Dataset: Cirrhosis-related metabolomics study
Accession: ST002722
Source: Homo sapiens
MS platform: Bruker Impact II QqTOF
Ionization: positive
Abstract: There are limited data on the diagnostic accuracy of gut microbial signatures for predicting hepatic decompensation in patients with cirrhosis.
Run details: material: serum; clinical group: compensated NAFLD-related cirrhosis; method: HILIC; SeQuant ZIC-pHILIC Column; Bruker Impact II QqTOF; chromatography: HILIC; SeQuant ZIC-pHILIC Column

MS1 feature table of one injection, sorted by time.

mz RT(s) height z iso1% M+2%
304.183 115 5.1e3 - - -
908.656 115 5.0e3 - - -
449.335 115 4.6e3 - - -
267.179 115 4.4e3 - - -
113.064 115 4.1e3 - - -
299.266 115 3.6e3 - - -
747.536 115 3.1e3 - - -
553.735 115 2.7e3 - - -
646.463 118 2.9e4 2 56 -
675.484 118 2.4e4 2 70 -
704.506 118 2.3e4 2 66 -
719.511 118 2.3e4 2 64 -
690.493 118 2.2e4 2 56 -
617.444 118 2.2e4 2 54 -
668.478 118 2.1e4 2 74 -
734.521 118 2.0e4 2 49 -
712.507 118 1.8e4 2 72 -
588.425 118 1.8e4 - - -
726.519 118 1.8e4 2 86 -
792.562 118 1.7e4 2 54 -
639.458 118 1.7e4 2 64 -
741.524 118 1.6e4 2 81 -
778.549 118 1.5e4 - - -
683.486 118 1.5e4 2 64 -
749.034 118 1.5e4 2 79 -
544.395 118 1.5e4 2 60 -
770.545 118 1.4e4 2 83 -
777.553 118 1.4e4 2 69 -
755.540 118 1.3e4 2 77 -
603.434 118 1.2e4 2 48 -
836.594 118 1.1e4 2 52 -
785.553 118 1.1e4 1 55 -
661.971 118 1.1e4 2 116 -
559.404 118 1.0e4 2 46 -
625.447 118 1.0e4 1 45 38
515.376 118 9.6e3 2 47 -
799.567 118 9.5e3 2 86 -
537.391 118 9.1e3 2 53 -
784.561 118 8.8e3 2 76 -
610.938 118 7.8e3 - - -
654.967 118 6.9e3 - - -
486.358 118 6.5e3 - - -
807.074 118 6.1e3 - - -
872.615 118 5.5e3 2 74 -
938.664 118 5.4e3 1 56 -
581.918 118 5.2e3 - - -
675.684 118 5.2e3 - - -
851.102 118 5.1e3 1 74 -
924.648 118 4.9e3 - - -
952.681 118 4.9e3 - - -
835.592 118 4.8e3 2 74 -
791.564 118 4.7e3 - - -
813.578 118 4.3e3 2 87 -
552.898 118 4.2e3 - - -
996.709 118 4.1e3 1 55 -
563.739 118 3.8e3 3 68 -
602.767 118 3.7e3 - - -
587.757 118 3.5e3 - - -
982.690 118 3.5e3 - - -
549.063 118 3.2e3 - - -
534.385 118 3.1e3 - - -
968.679 118 3.1e3 - - -
521.429 118 2.8e3 - - -
607.439 118 2.7e3 - - -
539.059 118 2.5e3 3 107 -
706.499 121 1.3e4 1 31 -
807.568 121 9.9e3 2 64 -
764.040 121 9.9e3 2 114 -
821.580 121 9.9e3 2 67 -
814.572 121 9.4e3 - - -
843.594 121 7.0e3 2 92 -
828.586 121 6.7e3 2 90 -
865.610 121 6.6e3 2 78 -
779.047 121 6.5e3 - - -
545.386 121 6.0e3 - - -
698.994 121 5.2e3 2 80 -
879.622 121 4.8e3 2 72 -
887.623 121 4.4e3 - - -
583.084 121 4.3e3 3 97 -
568.409 121 4.3e3 3 66 -
457.332 121 4.2e3 - - -
617.109 121 4.1e3 - - -
721.514 121 4.1e3 - - -
596.924 121 3.9e3 - - -
895.130 121 3.9e3 - - -
631.784 121 3.8e3 3 91 -
597.761 121 3.8e3 3 75 -
559.067 121 3.8e3 - - -
794.056 121 3.7e3 - - -
923.650 121 3.7e3 - - -
857.609 121 3.7e3 2 98 -
661.135 121 3.7e3 - - -
916.642 121 3.6e3 - - -
450.325 121 3.6e3 - - -
765.542 121 3.5e3 - - -
910.131 121 3.4e3 2 128 -
733.853 121 3.4e3 3 84 -
896.626 121 3.3e3 - - -
901.637 121 3.3e3 2 95 -
621.780 121 3.1e3 3 90 -
573.744 121 3.0e3 - - -
655.803 121 3.0e3 - - -
881.620 121 3.0e3 - - -
867.611 121 2.8e3 - - -
508.868 121 2.8e3 - - -
554.399 121 2.5e3 - - -
560.405 124 1.1e4 1 30 -
648.459 124 1.1e4 1 32 -
604.433 124 1.1e4 1 34 -
516.379 124 9.5e3 - - -
472.352 124 8.8e3 - - -
794.555 124 6.8e3 1 39 37
428.327 124 5.7e3 - - -
852.592 124 5.1e3 1 48 -
612.436 124 5.1e3 3 66 -
501.359 124 5.1e3 - - -
656.464 124 4.4e3 3 75 -
743.525 124 4.3e3 3 70 -
578.415 124 4.1e3 - - -
627.112 124 4.0e3 3 94 -
838.584 124 3.9e3 1 62 -
772.544 124 3.9e3 - - -
607.765 124 3.8e3 3 86 -
769.546 124 3.6e3 2 78 -
646.792 124 3.6e3 3 83 -
494.351 124 3.6e3 - - -
809.572 124 3.6e3 - - -
593.090 124 3.5e3 3 100 -
384.303 124 3.5e3 - - -
665.807 124 3.3e3 3 95 -
651.130 124 3.2e3 3 115 -
675.810 124 3.1e3 3 97 -
617.770 124 3.1e3 - - -
619.447 124 3.1e3 - - -
699.829 124 3.0e3 3 105 -
685.153 124 3.0e3 3 130 -
714.838 124 3.0e3 3 118 -
882.613 124 2.9e3 - - -
719.176 124 2.9e3 - - -
704.835 124 2.7e3 3 132 -
787.050 124 2.6e3 2 130 -
767.875 124 2.6e3 3 99 -
458.339 127 1.3e4 1 25 -
502.365 127 1.3e4 1 26 -
546.392 127 1.2e4 1 30 -
590.418 127 1.1e4 1 37 23
414.313 127 1.1e4 - - -
634.445 127 8.4e3 1 46 42
692.487 127 8.3e3 1 45 38
736.514 127 6.9e3 1 44 -
370.287 127 6.0e3 - - -
279.239 127 5.3e3 - - -
739.186 127 3.9e3 3 84 -
729.180 127 3.7e3 3 110 -
680.816 127 3.6e3 3 80 -
824.578 127 3.5e3 - - -
671.140 127 3.3e3 3 117 -
709.833 127 3.3e3 3 89 -
738.524 127 3.3e3 - - -
690.819 127 3.2e3 3 82 -
695.157 127 3.1e3 3 127 -
719.839 127 3.0e3 - - -
763.204 127 3.0e3 - - -
487.342 127 2.9e3 - - -
748.860 127 2.9e3 3 102 -
695.820 127 2.8e3 - - -
753.200 127 2.7e3 3 117 -
778.215 127 2.6e3 - - -
661.800 127 2.6e3 - - -
773.211 127 2.6e3 - - -
462.314 130 2.6e4 1 28 -
445.287 130 1.7e4 1 32 -
532.377 130 1.2e4 1 31 -
678.474 130 6.6e3 1 57 -
620.429 130 5.9e3 - - -
309.234 130 5.8e3 - - -
722.505 130 5.2e3 1 50 85
780.546 130 5.1e3 - - -
219.129 130 4.1e3 - - -
766.540 130 3.8e3 1 72 102
751.533 130 3.6e3 2 64 -
782.551 130 3.5e3 1 80 -
787.887 130 3.2e3 - - -
783.214 130 2.7e3 3 103 -
434.282 133 1.8e4 1 29 -
400.298 133 1.8e4 1 22 -
444.324 133 1.7e4 1 23 -
488.350 133 1.4e4 1 28 -
251.192 133 1.4e4 - - -
228.202 133 1.1e4 - - -
356.272 133 1.1e4 - - -
255.166 133 9.5e3 - - -
576.403 133 9.0e3 - - -
295.220 133 7.2e3 - - -
339.246 133 6.3e3 - - -
448.299 133 5.4e3 - - -
664.459 133 5.3e3 - - -
272.193 133 4.2e3 - - -
431.271 133 4.1e3 - - -
802.567 133 4.0e3 2 52 -
